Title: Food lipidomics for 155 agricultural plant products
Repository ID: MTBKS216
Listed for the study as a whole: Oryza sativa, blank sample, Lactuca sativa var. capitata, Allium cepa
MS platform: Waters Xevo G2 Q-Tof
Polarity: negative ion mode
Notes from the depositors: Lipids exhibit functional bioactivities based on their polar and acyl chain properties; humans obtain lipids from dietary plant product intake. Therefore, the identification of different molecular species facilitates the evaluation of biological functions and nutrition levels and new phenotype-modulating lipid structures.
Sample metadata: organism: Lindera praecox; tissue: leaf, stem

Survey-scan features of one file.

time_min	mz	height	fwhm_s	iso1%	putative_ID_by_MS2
5.66	513.430	5.7e3	5	39
5.66	514.431	2.6e3	5	21
5.66	871.619	2.4e3	6	-
5.66	898.641	1.1e3	6	50
5.66	599.505	1.1e3	5	24
5.67	178.844	1.6e3	6	-
5.68	881.648	1.1e4	5	62
5.68	874.626	9.4e2	3	31
5.68	873.610	8.8e2	4	-
5.69	726.624	1.8e3	4	39
5.69	571.470	1.4e3	5	-
5.69	680.619	1.2e3	5	-
5.69	872.629	1.1e3	5	-
5.70	743.609	1.4e3	6	-
5.70	571.478	1.1e3	4	-
5.71	870.623	1.2e3	5	-
5.72	977.742	1.4e3	4	-
5.72	840.596	9.8e2	4	-
5.73	744.612	9.6e2	3	-
5.73	1080.740	9.1e2	2	-
5.73	695.472	9.4e2	8	-
5.73	879.709	9.6e2	4	56
5.74	976.733	2.4e3	4	47
5.74	916.705	4.3e3	5	56
5.74	825.612	1.0e3	2	-
5.75	871.696	1.4e3	5	55
5.75	100.933	1.2e3	36	-
5.75	669.442	1.1e3	9	-
5.76	906.677	3.3e3	5	75
5.76	933.697	2.9e3	5	71
5.77	824.615	2.3e3	6	50
5.77	158.976	1.4e3	12	-
5.77	176.841	9.9e2	12	-
5.77	625.520	9.2e2	6	53
5.77	423.420	1.0e4	5	30	C28H55O2-
5.77	870.694	3.7e3	4	-
5.78	1030.671	1.4e3	3	-
5.79	627.533	2.9e3	5	-
5.81	812.617	2.6e3	5	50
5.82	503.446	2.0e3	5	-
5.82	504.442	1.0e3	4	-
5.82	557.458	1.8e3	5	32
5.82	869.650	1.4e3	4	-
5.85	1079.736	1.3e4	5	71
5.85	1069.707	2.1e3	5	74
5.85	870.636	9.2e2	3	-
5.86	1096.722	1.9e3	4	83
5.86	842.613	9.0e2	6	-
5.88	563.502	4.5e3	6	52
5.88	728.641	2.0e3	5	55
5.88	519.513	1.8e3	6	-
5.89	745.629	1.5e3	5	-
5.89	718.611	1.5e3	5	-
5.89	682.628	8.9e2	4	-
5.91	1055.898	6.2e3	3	58
5.93	527.446	2.2e5	6	41
5.94	573.489	2.6e3	5	-
5.94	915.689	1.3e3	5	67
5.96	627.535	3.4e3	6	34
5.96	898.697	2.1e3	8	52
5.96	563.427	2.0e3	6	-
5.96	900.669	1.6e3	7	-
5.96	574.486	1.2e3	4	-
5.97	883.666	1.1e4	5	70
5.97	877.683	1.9e3	7	-
5.97	590.445	1.6e3	8	36
5.97	888.669	1.5e3	7	66
5.97	878.698	1.3e3	6	44
5.99	873.637	3.9e3	5	47
5.99	178.843	3.1e3	7	-
5.99	176.843	1.7e3	7	-
5.99	158.977	1.1e3	13	-
6.00	180.841	1.2e3	9	-
6.02	764.610	3.1e3	18	61
6.02	845.652	1.4e3	5	67
6.04	827.630	2.8e3	6	33
6.04	158.974	9.6e2	14	-
6.05	826.635	4.4e3	8	47
6.05	580.459	2.5e3	4	41
6.05	677.444	1.1e3	4	47
6.05	601.516	1.1e3	4	-
6.06	517.462	8.0e4	5	35	C34H61O3-
6.06	520.467	1.2e3	2	-
6.07	765.610	1.3e3	13	-
6.10	869.558	2.1e4	7	57
6.11	1081.758	1.3e3	6	40
6.13	712.652	1.8e3	7	-
6.13	713.645	1.2e3	7	-
6.14	1081.747	1.4e3	6	36
6.16	627.535	1.5e3	6	-
6.19	849.640	2.2e3	6	50
6.20	859.665	1.1e4	5	57
6.20	541.462	9.9e3	6	44	C36H61O3-
6.21	876.659	1.1e3	7	47
6.24	599.500	1.2e3	5	46
6.24	100.934	9.4e2	6	-
6.27	1441.913	1.7e3	7	80
6.27	886.679	1.7e3	2	-
6.28	176.842	9.4e2	3	-
6.29	869.557	5.5e3	5	59
6.29	885.680	3.2e3	5	51
6.30	1443.935	9.7e2	3	-
6.32	531.476	4.4e3	5	46
6.32	625.554	1.1e3	4	-
6.33	451.452	1.3e4	5	32
6.33	1074.734	9.5e2	3	-
6.34	531.480	5.3e3	4	38
6.35	1057.755	3.7e3	5	60
6.35	585.491	2.3e3	4	43
6.35	529.465	9.7e2	4	37
6.41	1083.774	1.5e3	6	73
6.44	555.478	2.9e5	6	41
6.44	1111.963	9.6e3	4	72
6.44	618.473	2.6e3	7	39
6.46	591.454	3.7e3	5	40
6.46	601.520	2.4e3	5	40
6.46	718.323	1.2e3	5	-
6.46	716.313	9.5e2	7	-
6.52	585.495	8.4e2	6	42
6.53	1443.926	2.4e3	7	87
6.54	176.843	1.6e3	8	-
6.54	180.841	1.3e3	5	-
6.54	764.608	9.1e2	6	63
6.57	608.490	5.8e3	6	41
6.59	545.494	8.4e4	5	38	C36H65O3-
6.59	705.477	2.2e3	6	69
6.59	1091.997	2.0e3	3	107
6.60	548.500	1.2e3	5	-
6.60	695.464	1.1e3	15	-
6.62	672.469	9.3e2	2	-
6.65	887.703	1.1e3	6	59
6.68	887.694	9.9e2	4	65
6.71	569.494	8.2e3	5	44	C38H65O3-
6.76	1446.954	2.2e3	8	60
6.77	180.837	1.7e3	1	-
6.78	1445.947	2.6e3	9	-
6.79	693.446	1.0e3	4	-
6.80	176.843	2.0e3	8	-
6.80	669.449	1.3e3	4	55
6.80	672.469	9.2e2	5	50
6.81	178.841	2.9e3	4	-
6.81	653.591	1.6e3	5	-
6.81	722.470	1.0e3	2	60
6.81	695.465	1.2e3	8	-
6.83	100.933	1.2e3	49	-
6.84	180.840	1.3e3	3	-
6.86	671.466	2.1e3	8	-
6.86	479.483	5.1e3	4	37
6.87	613.520	4.1e3	4	35
6.90	862.620	2.4e3	4	53
6.94	583.509	4.1e5	6	42	C39H67O3-
6.94	1168.024	2.0e4	5	91
6.94	744.347	1.1e3	7	74
6.94	668.519	9.3e2	7	-
6.96	619.486	6.3e3	7	39
6.96	646.507	4.5e3	7	36
6.96	158.975	1.1e3	15	-
7.00	1447.976	1.1e3	6	98
7.01	1447.961	1.5e3	11	72
7.04	859.683	1.8e3	7	66
7.05	613.512	1.4e3	4	33
7.05	613.522	8.8e2	6	-
7.12	573.525	1.9e3	6	-
7.19	671.461	1.1e3	16	44
7.20	597.524	1.7e4	6	49
7.28	681.619	1.5e3	6	53
7.32	178.841	1.3e3	11	-
7.32	584.517	1.3e3	3	40
7.33	671.466	1.1e3	17	35
7.34	641.550	5.2e3	4	46
7.40	176.844	1.1e3	11	-
7.41	1224.082	9.2e3	5	89
7.42	611.539	3.2e5	6	44
7.42	674.536	3.0e3	7	59
7.44	647.515	4.6e3	7	50
7.44	612.740	1.1e3	6	-
7.51	899.786	1.1e3	7	56
7.52	887.715	1.2e3	5	75
7.54	641.549	2.4e3	4	66
7.56	672.467	9.5e2	4	-
7.56	180.839	9.8e2	9	-
7.60	671.466	1.1e3	9	-
7.63	178.841	1.8e3	20	-
7.63	963.799	1.0e3	5	70
7.63	695.456	8.9e2	3	49
7.65	669.449	8.8e2	7	-
7.66	299.203	9.2e2	2	-
7.67	613.551	8.4e2	2	-
7.68	158.976	9.1e2	4	-
7.70	176.838	1.5e3	1	-
7.75	771.682	9.0e2	2	55
7.77	671.471	9.2e2	4	-
7.80	611.542	2.1e3	10	-
7.80	176.843	1.1e3	5	-
7.82	178.841	1.5e3	10	-
7.82	891.745	1.3e3	4	-
7.84	671.464	1.1e3	7	-
7.85	748.615	8.9e3	7	65
7.86	747.609	1.5e3	3	-
7.86	927.803	1.5e3	3	-
